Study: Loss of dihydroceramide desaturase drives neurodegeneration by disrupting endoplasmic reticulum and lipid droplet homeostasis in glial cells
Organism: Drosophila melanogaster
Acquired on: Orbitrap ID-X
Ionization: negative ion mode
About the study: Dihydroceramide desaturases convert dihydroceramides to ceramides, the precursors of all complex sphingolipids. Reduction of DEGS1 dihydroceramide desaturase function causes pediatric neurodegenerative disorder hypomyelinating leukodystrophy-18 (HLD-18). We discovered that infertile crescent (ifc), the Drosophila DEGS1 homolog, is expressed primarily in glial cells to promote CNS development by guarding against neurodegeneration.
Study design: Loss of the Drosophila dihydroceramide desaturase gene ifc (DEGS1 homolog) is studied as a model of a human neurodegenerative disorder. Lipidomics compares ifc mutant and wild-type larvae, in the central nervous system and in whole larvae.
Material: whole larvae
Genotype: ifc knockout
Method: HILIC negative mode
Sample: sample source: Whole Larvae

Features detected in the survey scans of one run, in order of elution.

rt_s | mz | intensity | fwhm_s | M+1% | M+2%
436 | 85.030 | 2.6e4 | 4 | - | -
436 | 157.052 | 1.9e4 | 2 | - | -
437 | 130.087 | 9.2e4 | 4 | - | -
437 | 445.053 | 5.2e4 | 8 | 14 | -
437 | 549.065 | 3.2e4 | 6 | 19 | -
437 | 199.001 | 2.9e4 | 8 | - | -
438 | 157.052 | 2.3e4 | 2 | - | -
438 | 130.041 | 1.5e4 | 4 | - | -
439 | 85.030 | 3.2e4 | 8 | - | -
439 | 111.009 | 3.0e4 | 6 | - | -
439 | 93.001 | 2.5e4 | 7 | 11 | -
439 | 526.118 | 2.0e4 | 7 | 21 | -
439 | 116.929 | 2.0e4 | 26 | - | -
439 | 274.141 | 1.4e4 | 9 | - | -
439 | 96.970 | 1.3e5 | 2 | - | -
440 | 97.041 | 4.6e4 | 8 | - | -
440 | 129.019 | 1.0e5 | 9 | - | -
440 | 179.056 | 5.8e4 | 21 | - | -
440 | 101.024 | 4.0e4 | 11 | - | -
440 | 117.020 | 2.1e4 | 2 | - | -
441 | 260.125 | 1.4e5 | 7 | 8 | -
441 | 96.970 | 1.2e5 | 3 | - | -
441 | 221.060 | 6.2e4 | 8 | 8 | 4
441 | 112.052 | 5.3e4 | 11 | - | -
441 | 763.194 | 2.6e4 | 9 | 33 | -
441 | 526.120 | 2.3e4 | 3 | 18 | -
441 | 157.052 | 2.0e4 | 10 | - | -
441 | 319.043 | 1.5e4 | 9 | - | -
441 | 202.072 | 1.3e4 | 3 | - | -
441 | 425.130 | 1.3e4 | 10 | 17 | -
442 | 97.041 | 5.2e4 | 11 | - | -
442 | 91.030 | 5.5e4 | 5 | - | -
442 | 147.030 | 1.4e4 | 5 | - | -
442 | 770.261 | 1.3e4 | 7 | 30 | -
443 | 770.252 | 1.7e4 | 6 | 30 | -
443 | 130.041 | 1.5e4 | 6 | - | -
444 | 96.960 | 3.7e4 | 3 | - | -
444 | 565.049 | 3.2e4 | 7 | 26 | 7
446 | 504.165 | 4.9e4 | 9 | - | -
446 | 565.046 | 4.7e4 | 8 | 11 | -
446 | 119.025 | 3.7e4 | 4 | - | -
446 | 92.025 | 2.5e4 | 16 | - | -
447 | 98.025 | 3.4e4 | 3 | - | -
448 | 141.021 | 5.0e4 | 6 | - | -
448 | 133.014 | 2.7e4 | 9 | - | -
448 | 172.063 | 1.5e4 | 45 | - | -
448 | 147.030 | 1.3e4 | 13 | - | -
449 | 88.040 | 1.5e5 | 3 | - | -
449 | 134.047 | 4.7e4 | 4 | 6 | -
449 | 565.049 | 1.5e4 | 3 | - | -
450 | 130.041 | 1.5e4 | 5 | 18 | -
450 | 217.119 | 1.1e5 | 8 | 8 | -
450 | 184.002 | 2.4e4 | 8 | - | -
451 | 289.115 | 1.8e5 | 7 | 8 | -
451 | 92.025 | 2.4e4 | 6 | - | -
451 | 231.135 | 1.4e4 | 8 | - | -
452 | 134.047 | 4.0e4 | 3 | - | -
452 | 271.105 | 2.2e4 | 8 | 10 | -
452 | 245.126 | 1.3e4 | 10 | - | -
453 | 112.052 | 4.8e4 | 4 | - | -
453 | 97.041 | 4.3e4 | 3 | - | -
453 | 130.041 | 1.3e4 | 2 | - | -
454 | 96.970 | 1.3e5 | 12 | - | -
455 | 78.959 | 2.9e4 | 3 | - | -
456 | 520.056 | 2.2e4 | 2 | - | -
456 | 130.041 | 1.6e4 | 5 | - | -
457 | 160.962 | 1.8e4 | 5 | - | -
457 | 203.020 | 8.2e4 | 9 | - | -
457 | 956.199 | 1.6e4 | 2 | - | -
458 | 91.022 | 1.6e5 | 30 | - | -
458 | 130.087 | 1.3e5 | 51 | - | -
458 | 97.041 | 5.8e4 | 16 | - | -
458 | 98.025 | 4.3e4 | 16 | - | -
458 | 168.991 | 2.1e4 | 7 | - | -
458 | 74.991 | 1.4e4 | 3 | - | -
458 | 241.012 | 1.4e4 | 3 | - | -
459 | 356.989 | 9.6e4 | 6 | - | -
459 | 779.083 | 7.4e4 | 3 | - | -
459 | 116.072 | 5.8e4 | 25 | - | -
459 | 763.191 | 5.3e4 | 6 | - | -
459 | 116.025 | 3.7e4 | 11 | - | -
459 | 113.036 | 3.0e4 | 53 | - | -
459 | 955.926 | 2.6e4 | 4 | - | -
459 | 114.936 | 2.1e4 | 16 | - | -
459 | 100.986 | 2.1e4 | 41 | - | -
459 | 199.002 | 1.4e5 | 6 | - | -
459 | 955.835 | 7.6e4 | 3 | - | -
459 | 227.202 | 7.2e4 | 17 | - | -
459 | 130.041 | 3.2e4 | 3 | - | -
459 | 157.052 | 2.8e4 | 15 | - | -
459 | 123.902 | 2.6e4 | 21 | - | -
459 | 132.020 | 2.5e4 | 67 | - | -
460 | 173.488 | 8.2e4 | 5 | - | -
460 | 91.030 | 7.3e4 | 17 | - | -
460 | 425.081 | 5.1e4 | 6 | - | -
460 | 956.016 | 4.7e4 | 6 | - | -
460 | 112.986 | 2.9e4 | 35 | - | -
460 | 116.035 | 2.7e4 | 47 | - | -
460 | 223.001 | 2.0e4 | 4 | - | -
460 | 96.009 | 1.8e4 | 30 | - | -
460 | 541.035 | 1.6e4 | 4 | - | -
460 | 109.041 | 1.4e4 | 49 | - | -
460 | 202.068 | 1.6e5 | 3 | - | -
460 | 202.089 | 1.5e5 | 2 | - | -
460 | 173.489 | 1.3e5 | 5 | - | -
460 | 202.065 | 1.2e5 | 3 | - | -
460 | 202.058 | 1.0e5 | 3 | - | -
460 | 74.025 | 9.8e4 | 9 | - | -
460 | 99.020 | 9.6e4 | 8 | - | -
460 | 202.050 | 8.1e4 | 3 | - | -
460 | 112.052 | 8.0e4 | 17 | - | -
460 | 201.991 | 8.0e4 | 3 | - | -
460 | 202.056 | 7.6e4 | 5 | - | -
460 | 119.025 | 7.2e4 | 10 | - | -
460 | 925.244 | 5.9e4 | 3 | - | -
460 | 317.146 | 5.6e4 | 4 | - | -
460 | 76.970 | 4.7e4 | 14 | - | -
460 | 118.051 | 4.4e4 | 27 | - | -
460 | 666.218 | 3.6e4 | 7 | - | -
460 | 101.024 | 3.6e4 | 9 | - | -
460 | 92.025 | 3.4e4 | 16 | - | -
460 | 202.502 | 2.5e4 | 3 | - | -
460 | 124.040 | 2.5e4 | 6 | - | -
460 | 358.009 | 2.1e4 | 4 | - | -
460 | 158.036 | 1.8e4 | 7 | - | -
460 | 201.657 | 1.5e4 | 4 | - | -
461 | 178.051 | 2.1e5 | 69 | 15 | -
461 | 202.064 | 1.3e5 | 3 | - | -
461 | 201.071 | 9.7e4 | 3 | - | -
461 | 780.093 | 8.7e4 | 4 | - | -
461 | 202.090 | 7.9e4 | 3 | - | -
461 | 955.744 | 6.5e4 | 5 | - | -
461 | 135.045 | 5.3e4 | 24 | - | -
461 | 148.040 | 3.9e4 | 13 | - | -
461 | 284.268 | 3.6e4 | 5 | - | -
461 | 95.025 | 3.0e4 | 7 | - | -
461 | 166.054 | 2.8e4 | 45 | - | -
461 | 421.075 | 2.8e4 | 6 | - | -
461 | 143.035 | 2.5e4 | 5 | - | -
461 | 110.940 | 1.8e4 | 3 | - | -
461 | 781.103 | 1.7e5 | 3 | - | -
461 | 262.037 | 1.6e5 | 9 | - | -
461 | 255.233 | 1.5e5 | 22 | 20 | -
461 | 282.015 | 9.5e4 | 11 | - | -
461 | 141.021 | 7.4e4 | 4 | - | -
461 | 281.249 | 4.8e4 | 8 | - | -
461 | 103.040 | 4.7e4 | 39 | - | -
461 | 121.041 | 4.2e4 | 23 | - | -
461 | 542.046 | 3.4e4 | 3 | - | -
461 | 78.957 | 2.2e4 | 7 | - | -
461 | 129.039 | 2.1e4 | 2 | - | -
461 | 245.093 | 1.7e4 | 11 | - | -
461 | 764.202 | 4.1e4 | 4 | 38 | -
461 | 926.254 | 3.3e4 | 7 | - | -
462 | 283.264 | 1.1e5 | 76 | - | -
462 | 955.653 | 3.5e4 | 6 | - | -
462 | 543.056 | 2.7e4 | 7 | - | -
462 | 164.072 | 2.2e4 | 75 | - | -
462 | 911.620 | 2.0e4 | 4 | - | -
462 | 114.056 | 1.5e5 | 4 | - | -
462 | 783.118 | 5.1e4 | 4 | 24 | -
462 | 225.186 | 4.0e4 | 14 | - | -
462 | 163.040 | 2.4e4 | 6 | - | -
462 | 107.025 | 2.2e4 | 55 | - | -
462 | 876.012 | 2.2e4 | 2 | - | -
462 | 133.041 | 1.5e4 | 13 | - | -
463 | 128.035 | 1.8e5 | 7 | - | -
463 | 141.021 | 5.5e4 | 3 | - | -
463 | 261.030 | 5.0e4 | 8 | - | -
463 | 130.014 | 4.7e4 | 4 | - | -
463 | 88.040 | 1.9e5 | 25 | - | -
463 | 205.035 | 1.5e5 | 2 | - | -
463 | 82.030 | 2.6e4 | 79 | - | -
463 | 764.203 | 2.5e4 | 2 | 65 | -
464 | 96.970 | 1.3e5 | 3 | - | -
464 | 782.115 | 1.3e5 | 7 | - | -
464 | 263.041 | 1.6e4 | 6 | - | -
464 | 119.050 | 1.7e4 | 12 | - | -
464 | 91.030 | 5.5e4 | 18 | - | -
465 | 202.072 | 3.5e4 | 3 | - | -
465 | 764.205 | 1.5e4 | 4 | - | -
466 | 91.022 | 1.3e5 | 3 | - | -
466 | 114.056 | 1.5e5 | 5 | - | -
466 | 926.256 | 2.6e4 | 5 | - | -
466 | 783.121 | 2.3e4 | 2 | - | -
466 | 260.046 | 1.5e4 | 8 | - | -
466 | 114.936 | 1.3e4 | 22 | - | -
467 | 141.021 | 6.5e4 | 4 | - | -
467 | 135.045 | 5.8e4 | 3 | - | -
467 | 88.988 | 2.9e4 | 4 | - | -
468 | 91.022 | 1.2e5 | 19 | - | -
468 | 99.020 | 6.3e4 | 5 | - | -
468 | 125.024 | 3.1e4 | 11 | - | -
468 | 202.072 | 2.1e4 | 4 | - | -
468 | 543.058 | 1.5e4 | 3 | - | -
468 | 358.000 | 5.0e4 | 14 | 12 | -
468 | 116.072 | 4.7e4 | 32 | 8 | -
468 | 161.046 | 4.3e4 | 3 | - | -
468 | 147.030 | 4.3e4 | 4 | - | -
468 | 602.147 | 3.5e4 | 2 | 41 | -
468 | 358.009 | 2.9e4 | 2 | - | -
468 | 266.088 | 2.0e4 | 3 | - | -
468 | 140.012 | 1.6e4 | 3 | - | -
468 | 146.046 | 1.4e4 | 5 | - | -
469 | 96.970 | 1.5e5 | 2 | - | -
469 | 90.010 | 4.1e4 | 2 | - | -
469 | 98.956 | 3.0e4 | 3 | - | -
469 | 154.062 | 1.8e4 | 4 | - | -
470 | 133.014 | 1.1e5 | 3 | - | -
470 | 88.988 | 4.1e4 | 3 | - | -
470 | 145.062 | 1.5e4 | 4 | - | -
470 | 114.056 | 1.3e5 | 3 | - | -
470 | 96.970 | 9.9e4 | 5 | - | -
470 | 926.258 | 1.3e4 | 4 | - | -
471 | 520.065 | 2.0e4 | 3 | - | -
471 | 665.215 | 1.7e5 | 10 | 22 | 6
472 | 98.025 | 3.4e4 | 2 | - | -
472 | 356.989 | 1.7e4 | 9 | - | -
472 | 118.051 | 2.5e4 | 2 | - | -
473 | 98.956 | 4.0e4 | 4 | - | -
473 | 88.988 | 3.6e4 | 6 | - | -
473 | 123.902 | 2.6e4 | 5 | - | -
473 | 194.928 | 2.0e4 | 8 | - | -
473 | 130.041 | 1.5e4 | 5 | - | -
473 | 178.051 | 1.2e5 | 3 | - | -
474 | 92.025 | 2.2e4 | 5 | - | -
474 | 184.986 | 1.4e5 | 9 | - | -
474 | 133.014 | 4.7e4 | 3 | - | -
474 | 98.956 | 2.8e4 | 3 | - | -
475 | 203.104 | 1.4e5 | 8 | 9 | -
475 | 282.953 | 2.3e4 | 7 | - | -
476 | 157.052 | 1.7e4 | 5 | - | -
476 | 263.475 | 1.7e4 | 7 | 26 | -
477 | 505.989 | 1.0e5 | 6 | 9 | 3
477 | 74.025 | 4.1e4 | 3 | - | -
477 | 527.959 | 2.8e4 | 6 | 21 | 16
477 | 98.956 | 2.1e4 | 5 | - | -
477 | 178.051 | 1.1e5 | 2 | - | -
477 | 426.022 | 1.9e4 | 9 | 14 | -
479 | 135.045 | 4.2e4 | 18 | - | -
479 | 253.071 | 3.9e4 | 7 | - | -
479 | 92.025 | 2.1e4 | 3 | - | -
479 | 157.052 | 1.8e4 | 2 | - | -
479 | 130.041 | 1.3e4 | 5 | 15 | -
479 | 112.986 | 1.7e4 | 4 | - | -
480 | 83.025 | 4.5e4 | 3 | - | -
480 | 97.041 | 4.1e4 | 4 | - | -
480 | 505.990 | 3.3e4 | 5 | 10 | -
481 | 112.052 | 4.4e4 | 4 | - | -
481 | 92.025 | 2.1e4 | 4 | - | -
481 | 103.040 | 3.1e4 | 5 | - | -
483 | 243.118 | 1.4e4 | 8 | - | -
483 | 98.025 | 4.1e4 | 23 | - | -
483 | 119.025 | 3.7e4 | 26 | - | -
483 | 275.089 | 2.0e4 | 6 | 8 | -
483 | 157.052 | 1.9e4 | 8 | - | -
483 | 101.024 | 1.9e4 | 17 | - | -
483 | 159.031 | 1.9e4 | 10 | - | -
484 | 260.125 | 1.4e5 | 6 | 9 | -
484 | 91.030 | 5.1e4 | 8 | - | -
484 | 83.025 | 5.1e4 | 7 | - | -
484 | 113.036 | 2.8e4 | 4 | - | -
484 | 118.051 | 2.4e4 | 16 | 6 | -
484 | 189.088 | 2.0e4 | 8 | 8 | -
484 | 100.986 | 1.9e4 | 32 | - | -
484 | 95.025 | 1.6e4 | 32 | - | -
484 | 242.115 | 1.7e5 | 8 | - | -
486 | 96.960 | 1.3e5 | 6 | - | -
486 | 114.056 | 9.7e4 | 4 | - | -
486 | 74.025 | 3.5e4 | 4 | - | -
487 | 88.041 | 1.2e5 | 4 | - | -
487 | 276.028 | 2.5e4 | 6 | 10 | -
487 | 116.929 | 2.2e4 | 14 | - | -
488 | 90.010 | 3.8e4 | 9 | - | -
489 | 156.946 | 4.5e4 | 4 | - | -
489 | 157.052 | 2.0e4 | 9 | - | -
490 | 114.056 | 9.2e4 | 3 | - | -
490 | 112.052 | 4.4e4 | 13 | - | -
490 | 74.025 | 3.6e4 | 3 | - | -
490 | 91.030 | 4.6e4 | 4 | - | -
490 | 126.989 | 3.4e4 | 2 | - | -
490 | 112.986 | 1.9e4 | 23 | - | -
490 | 134.048 | 1.8e4 | 3 | - | -
491 | 88.041 | 1.3e5 | 3 | - | -
491 | 135.045 | 4.1e4 | 8 | - | -
491 | 96.960 | 6.2e4 | 3 | - | -
491 | 103.040 | 3.4e4 | 10 | - | -
491 | 191.024 | 3.4e4 | 3 | - | -
492 | 97.041 | 4.3e4 | 13 | - | -
492 | 827.270 | 1.9e4 | 8 | 34 | -
492 | 611.147 | 1.7e4 | 5 | 27 | 14
493 | 212.989 | 1.8e5 | 3 | - | -
493 | 91.022 | 1.2e5 | 9 | - | -
493 | 129.019 | 4.4e4 | 3 | - | -
493 | 126.989 | 1.1e5 | 3 | 4 | -
493 | 294.993 | 2.8e4 | 5 | - | -
494 | 95.006 | 4.6e4 | 2 | - | -
494 | 85.030 | 4.0e4 | 10 | - | -
494 | 114.996 | 3.0e4 | 9 | - | -
494 | 213.002 | 1.6e4 | 10 | - | -
495 | 90.971 | 4.7e4 | 4 | - | -
495 | 82.030 | 1.8e4 | 27 | - | -
495 | 126.989 | 1.3e5 | 6 | 4 | 16
495 | 87.009 | 8.8e4 | 5 | 4 | -
496 | 88.040 | 1.4e5 | 29 | - | -
496 | 91.030 | 4.7e4 | 7 | - | -
496 | 98.025 | 3.4e4 | 3 | - | -
496 | 103.040 | 3.3e4 | 2 | - | -
496 | 231.000 | 3.3e4 | 9 | 13 | 15
496 | 118.051 | 2.1e4 | 2 | - | -
496 | 127.990 | 1.7e4 | 8 | - | -
496 | 173.009 | 7.2e4 | 9 | 6 | -
496 | 129.019 | 6.1e4 | 5 | 6 | -
496 | 168.999 | 5.9e4 | 7 | 5 | 13
496 | 147.030 | 4.6e4 | 8 | - | -
496 | 135.045 | 4.2e4 | 3 | - | -
496 | 405.017 | 3.7e4 | 5 | 18 | 14
496 | 217.016 | 2.2e4 | 6 | - | -
496 | 86.975 | 2.2e4 | 4 | - | -
496 | 74.994 | 2.1e4 | 9 | - | -
496 | 246.978 | 1.7e4 | 8 | - | -
496 | 228.967 | 1.5e4 | 6 | - | -
496 | 388.953 | 1.5e4 | 3 | - | -
497 | 213.990 | 2.3e4 | 8 | 18 | -
497 | 101.024 | 1.8e4 | 21 | - | -
497 | 827.272 | 1.4e4 | 8 | - | -
498 | 118.051 | 2.1e4 | 4 | - | -
499 | 130.087 | 7.5e4 | 6 | - | -
500 | 94.981 | 2.1e5 | 2 | - | -
500 | 92.025 | 2.2e4 | 9 | - | -
501 | 130.087 | 7.2e4 | 4 | - | -
501 | 112.052 | 4.4e4 | 13 | - | -
501 | 116.072 | 3.4e4 | 6 | - | -
501 | 148.040 | 1.9e4 | 146 | - | -
501 | 116.025 | 1.7e4 | 29 | 8 | -
501 | 166.054 | 1.7e4 | 145 | - | -
502 | 96.960 | 4.4e4 | 3 | - | -
502 | 93.001 | 2.4e4 | 2 | - | -
503 | 135.045 | 3.9e4 | 8 | - | -
503 | 157.052 | 1.7e4 | 8 | - | -
505 | 96.960 | 4.1e4 | 3 | - | -
505 | 98.025 | 3.1e4 | 2 | - | -
505 | 118.051 | 2.3e4 | 21 | - | -
505 | 744.087 | 1.5e4 | 7 | - | -
506 | 90.010 | 3.3e4 | 18 | - | -
506 | 78.959 | 2.3e4 | 6 | - | -
506 | 93.001 | 2.5e4 | 9 | - | -
506 | 112.986 | 1.7e4 | 2 | - | -
507 | 86.975 | 3.9e4 | 45 | - | -
507 | 96.960 | 3.7e4 | 3 | - | -
507 | 98.025 | 3.2e4 | 9 | - | -
507 | 214.937 | 3.0e4 | 51 | - | -
507 | 78.959 | 2.1e4 | 3 | - | -
507 | 92.025 | 1.8e4 | 5 | - | -
508 | 123.902 | 1.5e4 | 9 | - | -
508 | 119.025 | 3.5e4 | 15 | - | -
510 | 350.920 | 5.0e4 | 22 | - | -
511 | 94.981 | 1.8e5 | 2 | - | -
511 | 111.009 | 8.8e4 | 3 | - | -
511 | 112.986 | 1.6e4 | 15 | - | -
512 | 92.025 | 1.8e4 | 4 | - | -
513 | 112.052 | 4.0e4 | 23 | - | -
514 | 98.025 | 3.2e4 | 4 | - | -
515 | 128.035 | 1.1e5 | 4 | - | -
515 | 157.052 | 1.7e4 | 10 | - | -
517 | 82.030 | 1.5e4 | 7 | - | -
517 | 260.033 | 1.5e4 | 2 | - | -
518 | 128.035 | 1.2e5 | 6 | - | -
518 | 196.939 | 3.9e4 | 31 | - | -
519 | 93.002 | 2.5e4 | 5 | - | -
519 | 101.024 | 1.6e4 | 6 | - | -
520 | 92.025 | 1.7e4 | 4 | - | -
520 | 178.051 | 1.0e5 | 10 | - | -
520 | 114.056 | 8.0e4 | 2 | - | -
520 | 96.960 | 3.3e4 | 7 | - | -
521 | 94.981 | 1.6e5 | 3 | - | -
522 | 135.045 | 3.8e4 | 3 | - | -
522 | 113.036 | 2.2e4 | 32 | 5 | -
522 | 123.902 | 1.7e4 | 17 | - | -
522 | 111.009 | 6.0e4 | 10 | - | -
522 | 78.959 | 1.4e4 | 8 | - | -
525 | 119.025 | 3.0e4 | 7 | - | -
525 | 92.025 | 1.7e4 | 3 | - | -
525 | 135.045 | 3.7e4 | 4 | - | -
527 | 135.045 | 3.6e4 | 4 | - | -
527 | 98.025 | 3.2e4 | 14 | - | -
527 | 92.025 | 1.8e4 | 2 | - | -
527 | 82.030 | 1.5e4 | 11 | - | -
528 | 96.960 | 3.2e4 | 6 | - | -
528 | 93.001 | 2.6e4 | 9 | - | -
528 | 103.040 | 2.8e4 | 7 | - | -
529 | 78.959 | 1.3e4 | 4 | - | -
530 | 92.025 | 1.7e4 | 3 | - | -
530 | 129.019 | 1.3e5 | 10 | 5 | -
530 | 173.009 | 1.1e5 | 15 | 6 | -
530 | 85.030 | 3.0e4 | 12 | 4 | -
531 | 94.981 | 1.7e5 | 3 | - | -
531 | 178.051 | 1.0e5 | 4 | - | -
531 | 157.052 | 1.6e4 | 6 | - | -
533 | 94.981 | 1.8e5 | 5 | - | -
